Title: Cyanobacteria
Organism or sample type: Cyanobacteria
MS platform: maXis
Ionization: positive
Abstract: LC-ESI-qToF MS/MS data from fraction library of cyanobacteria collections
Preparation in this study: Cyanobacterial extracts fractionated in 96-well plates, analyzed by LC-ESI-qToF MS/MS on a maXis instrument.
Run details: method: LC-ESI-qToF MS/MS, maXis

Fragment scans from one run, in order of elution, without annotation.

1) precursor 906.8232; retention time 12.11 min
mz,intensity
226.9518,100
362.9267,74
158.9634,27
770.8448,13
430.9221,13
577.2443,13
904.5547,11
494.5565,10
569.3846,9
498.8914,9

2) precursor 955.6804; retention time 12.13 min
mz,intensity
955.6858,100
413.2662,18
349.1985,14
226.9527,13
643.4531,12
644.4539,10
630.4805,9
701.4581,8
414.2664,8
569.3749,8

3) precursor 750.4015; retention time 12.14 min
mz,intensity
709.3772,100
711.3809,87
710.3816,48
712.3845,30
713.3825,14
696.3365,10
747.8433,8
226.9462,7
653.3143,6
746.8455,6

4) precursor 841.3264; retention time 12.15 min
mz,intensity
226.9513,100
294.9389,21
158.9635,20
566.8882,12
569.3792,9
570.3758,8
227.9530,7
362.9228,7
430.9123,6
228.9511,5

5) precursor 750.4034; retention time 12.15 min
mz,intensity
709.3787,100
710.3878,48
711.3765,44
712.3778,17
713.3820,14
710.1594,6
747.8434,5
569.3798,4
748.8704,4
693.3522,4

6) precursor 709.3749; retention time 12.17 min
mz,intensity
569.3824,100
570.3810,67
571.3883,25
572.3862,7
573.3925,5
158.9699,5
707.4502,5
458.2598,5
705.8052,4
571.2142,4

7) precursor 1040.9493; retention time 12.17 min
mz,intensity
494.5629,100
495.5699,36
226.9500,23
498.9043,14
362.9315,12
430.9115,10
569.3821,9
496.5723,6
227.9593,4
158.9648,4

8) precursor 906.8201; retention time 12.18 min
mz,intensity
226.9519,100
362.9289,75
158.9619,37
770.8535,16
498.8994,15
904.6255,13
537.2360,12
570.3842,12
569.3630,12
904.6950,12

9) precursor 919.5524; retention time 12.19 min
mz,intensity
569.3842,100
226.9503,71
917.5526,62
782.8534,54
232.9236,52
789.9822,51
645.2810,50
594.2851,48
575.2889,47
919.5524,42

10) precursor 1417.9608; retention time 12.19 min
mz,intensity
871.5712,100
872.5766,100
569.3808,53
570.3884,36
430.9112,33
873.5848,32
362.9289,30
634.8779,26
983.7015,16
1116.7928,16

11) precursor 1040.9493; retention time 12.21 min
mz,intensity
494.5648,100
495.5672,56
226.9504,42
498.8980,28
362.9253,13
569.3740,13
430.9127,9
496.5737,6
294.9347,6
158.9631,5

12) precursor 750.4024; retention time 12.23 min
mz,intensity
709.3801,100
710.3824,49
711.3802,44
712.3826,21
713.3863,5
693.3497,5
695.3533,3
694.3464,2
653.3232,2

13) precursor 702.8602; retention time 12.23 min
mz,intensity
569.3782,100
570.3835,30
430.9106,26
226.9518,22
362.9290,18
158.9624,12
571.3848,11
498.8994,11
345.1391,7
457.2531,7

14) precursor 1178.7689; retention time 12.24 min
mz,intensity
569.3793,100
637.3683,47
226.9509,35
634.8789,29
362.9291,28
570.3817,24
430.9156,24
638.3687,15
498.9029,11
1115.7677,9

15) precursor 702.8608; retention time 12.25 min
mz,intensity
569.3810,100
570.3837,44
158.9644,25
430.9128,20
226.9504,20
498.9030,12
362.9279,9
566.8773,8
262.1795,8
571.3825,6

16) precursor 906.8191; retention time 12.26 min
mz,intensity
226.9511,100
362.9271,77
158.9617,36
566.8881,13
770.8401,12
569.3771,12
903.5506,11
702.8702,10
294.9370,9
570.3878,9

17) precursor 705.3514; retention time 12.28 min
mz,intensity
569.3807,100
570.3871,62
430.9161,35
495.2652,30
663.4536,20
226.9516,17
457.2577,14
158.9651,12
458.2593,10
552.3283,8

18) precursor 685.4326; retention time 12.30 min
mz,intensity
685.4366,100
683.5496,1

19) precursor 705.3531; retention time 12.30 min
mz,intensity
569.3804,100
570.3846,49
495.2616,24
430.9164,20
663.4501,17
226.9490,13
566.8810,12
551.3286,12
571.3844,12
158.9644,11

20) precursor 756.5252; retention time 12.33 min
mz,intensity
712.3815,100
711.3796,67
713.3864,37
714.3907,10
752.4166,8
753.4105,8
756.5240,7
685.4264,6
226.9467,5
686.4410,5

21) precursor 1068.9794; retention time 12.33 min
mz,intensity
522.5955,100
523.5980,54
523.4659,28
226.9517,21
457.2567,18
524.6003,15
524.4707,15
570.3847,14
523.6497,11
1068.9938,10

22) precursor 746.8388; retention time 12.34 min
mz,intensity
709.3790,100
710.3838,32
711.3793,16
693.3515,7
653.3130,3

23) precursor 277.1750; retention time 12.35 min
mz,intensity
277.1782,100
233.1270,8
234.2041,7
254.0511,7
255.0800,6
275.0969,6
275.1578,6
148.1008,5
275.1711,5
207.1011,5

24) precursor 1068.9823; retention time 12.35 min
mz,intensity
522.5945,100
523.5998,46
523.4656,20
524.5994,15
569.3832,11
524.4830,6
525.6021,6
226.9574,6
360.4024,5
519.5522,5

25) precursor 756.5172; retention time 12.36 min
mz,intensity
712.3805,100
711.3766,84
713.3792,34
756.5248,17
714.3797,11
752.4172,11
753.4136,9
685.4449,8
711.1214,6
710.3752,4

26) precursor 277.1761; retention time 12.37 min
mz,intensity
277.1777,100
275.2435,7
199.2259,5
161.8245,5
190.1449,5
246.1162,5
275.1579,5
275.2005,5
207.0698,4
177.1614,4

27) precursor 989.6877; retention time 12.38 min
mz,intensity
441.2979,100
569.3780,63
442.2987,23
570.3857,19
443.3055,16
987.7407,16
985.7177,13
226.9489,12
986.7458,11
315.1545,10

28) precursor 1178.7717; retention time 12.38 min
mz,intensity
569.3807,100
570.3839,47
226.9528,39
634.8735,32
637.3665,30
362.9257,25
498.9050,17
430.9111,16
294.9347,15
571.3820,12

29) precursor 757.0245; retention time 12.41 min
mz,intensity
712.3843,100
713.3899,39
757.0209,16
711.3765,15
696.3430,12
569.3846,12
226.9534,10
714.3770,9
753.4043,9
251.1632,8

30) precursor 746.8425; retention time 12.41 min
mz,intensity
709.3800,100
710.3848,33
711.3821,17
693.3494,6
746.8510,3
569.3833,2
744.8174,2
